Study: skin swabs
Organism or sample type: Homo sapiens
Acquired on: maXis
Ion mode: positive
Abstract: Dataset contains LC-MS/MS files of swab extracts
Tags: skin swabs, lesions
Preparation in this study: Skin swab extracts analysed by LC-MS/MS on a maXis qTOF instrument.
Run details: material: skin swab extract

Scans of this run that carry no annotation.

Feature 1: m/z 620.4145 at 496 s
620.4125  100; 617.9335  22; 540.0012  18; 617.4568  17; 618.4764  16; 449.9646  15;
203.1071  15; 264.2652  14; 319.2211  14; 265.1697  14

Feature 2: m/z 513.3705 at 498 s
173.1546  100; 115.1139  85; 371.2411  54; 81.0401  35; 231.1940  34; 427.2941  29;
111.1144  29; 175.1329  29; 117.0936  27; 329.2325  26

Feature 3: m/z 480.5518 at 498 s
480.5536  100; 307.2059  13; 399.3320  10; 299.3184  10; 229.1965  9; 434.9486  9;
439.3689  9; 394.4417  9; 338.9026  9; 85.0947  8

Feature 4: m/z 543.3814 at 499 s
177.1122  100; 419.2216  76; 188.1030  62; 299.2408  60; 189.0279  59; 210.1154  54;
333.1885  54; 541.3715  54; 358.2753  51; 414.7635  49

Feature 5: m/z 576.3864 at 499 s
576.3851  100; 573.4282  47; 89.0587  28; 499.4373  26; 198.8663  25; 439.7571  24;
387.3316  23; 573.9117  23; 117.0884  22; 574.2582  22

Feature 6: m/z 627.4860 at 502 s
261.2214  100; 319.2656  30; 627.4823  17; 262.2242  15; 309.2098  10; 193.1223  8;
251.1669  6; 131.1028  6; 281.0610  6; 103.0740  6

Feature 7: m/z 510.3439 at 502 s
510.3497  100; 499.3521  13; 231.1975  13; 117.0903  11; 289.2343  9; 373.2190  9;
115.1102  8; 465.3428  8; 214.1515  7; 283.9266  7

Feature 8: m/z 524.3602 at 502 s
524.3627  100; 522.5980  23; 347.2687  5; 125.0847  4; 513.8839  4; 261.2257  4;
228.1419  4; 514.3929  4; 296.9065  4; 467.3749  3

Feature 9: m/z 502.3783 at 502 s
173.1528  100; 117.0881  65; 175.1341  44; 499.3698  42; 115.1092  37; 379.2253  34;
291.2215  31; 89.0625  30; 360.3291  28; 123.0072  23

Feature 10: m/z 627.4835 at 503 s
261.2206  100; 319.2622  50; 627.4874  24; 193.1208  20; 149.0952  19; 262.2233  18;
285.7041  11; 117.0924  11; 175.1295  9; 259.2008  9

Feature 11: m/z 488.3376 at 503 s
488.3373  100; 89.0596  33; 300.9816  15; 133.0870  14; 219.0287  12; 286.0829  12;
437.2360  12; 159.1119  11; 395.2684  10; 376.1985  10

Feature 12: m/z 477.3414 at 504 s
177.1090  100; 188.1035  98; 81.0350  69; 475.3944  65; 98.9826  62; 253.0379  59;
249.0106  54; 329.1993  54; 109.0986  52; 125.1373  50

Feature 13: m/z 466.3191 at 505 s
466.3204  100; 133.0831  59; 385.3847  41; 228.1986  37; 384.3185  35; 210.1138  32;
353.9504  32; 229.1229  31; 359.1943  30; 250.0734  29

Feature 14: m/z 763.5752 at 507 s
117.0904  100; 173.1530  89; 175.1313  81; 115.1114  58; 233.1737  56; 349.2600  19;
291.2144  17; 115.0740  17; 760.5757  17; 99.0782  15

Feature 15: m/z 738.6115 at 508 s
145.1241  100; 738.6113  92; 734.5357  46; 722.5854  32; 505.4009  31; 217.1805  30;
289.2431  27; 721.5941  25; 101.0605  22; 175.1374  20

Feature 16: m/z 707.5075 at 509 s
707.5068  100; 705.4849  5; 175.1275  4; 704.5305  4; 473.3366  4; 609.4667  4;
579.9792  3; 587.5507  3; 621.3860  3; 193.9139  3

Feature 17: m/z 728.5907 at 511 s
728.5922  100; 482.7761  38; 587.5396  36; 228.1206  34; 385.3633  32; 184.0695  30;
377.3075  30; 265.1676  25; 220.0264  24; 275.2289  24

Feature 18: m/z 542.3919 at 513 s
117.0907  100; 173.1539  88; 214.1537  74; 115.1118  61; 81.0307  58; 348.2887  41;
231.1940  40; 101.0976  35; 445.3116  33; 243.1744  32

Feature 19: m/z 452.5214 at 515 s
452.5190  100; 242.2852  11; 270.3196  9; 228.1208  8; 89.0555  7; 417.1988  5;
177.1181  5; 299.3018  5; 231.1156  5; 393.3147  4

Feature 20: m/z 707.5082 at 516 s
707.5048  100; 705.4943  13; 704.5408  3; 236.1486  3; 504.8481  2; 574.3751  2;
159.1423  2; 304.2770  2; 483.3755  2; 674.4891  2

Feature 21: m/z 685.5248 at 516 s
261.2214  100; 319.2634  99; 685.5253  67; 163.1081  22; 117.0884  22; 377.3093  21;
262.2339  21; 683.5189  19; 309.2138  16; 177.1212  16

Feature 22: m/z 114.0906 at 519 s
114.0919  100; 75.9433  5

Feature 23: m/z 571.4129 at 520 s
173.1536  100; 115.1115  78; 233.1759  43; 231.2012  32; 347.2780  26; 175.1331  25;
272.2013  25; 390.2512  24; 387.2620  24; 214.1549  23

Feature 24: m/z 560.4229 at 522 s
175.1326  100; 173.1544  71; 117.0907  66; 115.1107  54; 233.1775  44; 291.2213  16;
174.1552  15; 99.0829  12; 349.2641  9; 231.1953  7

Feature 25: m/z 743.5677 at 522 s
261.2211  100; 319.2645  20; 262.2253  17; 743.5691  16; 309.2044  10; 493.3914  9;
177.1433  9; 361.3111  8; 233.1743  7; 741.4907  7

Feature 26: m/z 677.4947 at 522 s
677.4930  100; 117.0955  7; 503.3194  5; 228.1201  5; 507.2900  4; 287.1569  4;
511.9483  4; 234.1432  4; 173.0920  4; 216.1010  3

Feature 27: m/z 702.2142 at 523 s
371.1012  100; 355.0681  67; 445.1234  39; 223.0683  31; 341.0214  30; 297.0788  26;
373.0924  25; 267.0031  24; 429.0881  21; 359.0256  20

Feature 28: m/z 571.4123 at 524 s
173.1526  100; 569.4429  47; 115.1093  46; 231.1960  40; 117.0905  40; 371.2380  35;
185.1359  28; 214.1551  18; 101.0966  16; 272.6990  15

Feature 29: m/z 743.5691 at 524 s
261.2198  100; 319.2626  54; 262.2239  19; 377.3107  19; 743.5783  17; 309.2077  16;
349.2625  12; 193.1209  11; 163.1115  10; 177.1289  10

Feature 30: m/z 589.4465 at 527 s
589.4448  100; 587.5391  17; 228.1230  7; 231.1946  7; 294.2809  6; 159.1357  6;
117.0929  6; 355.1869  6; 347.1940  5; 305.0513  5
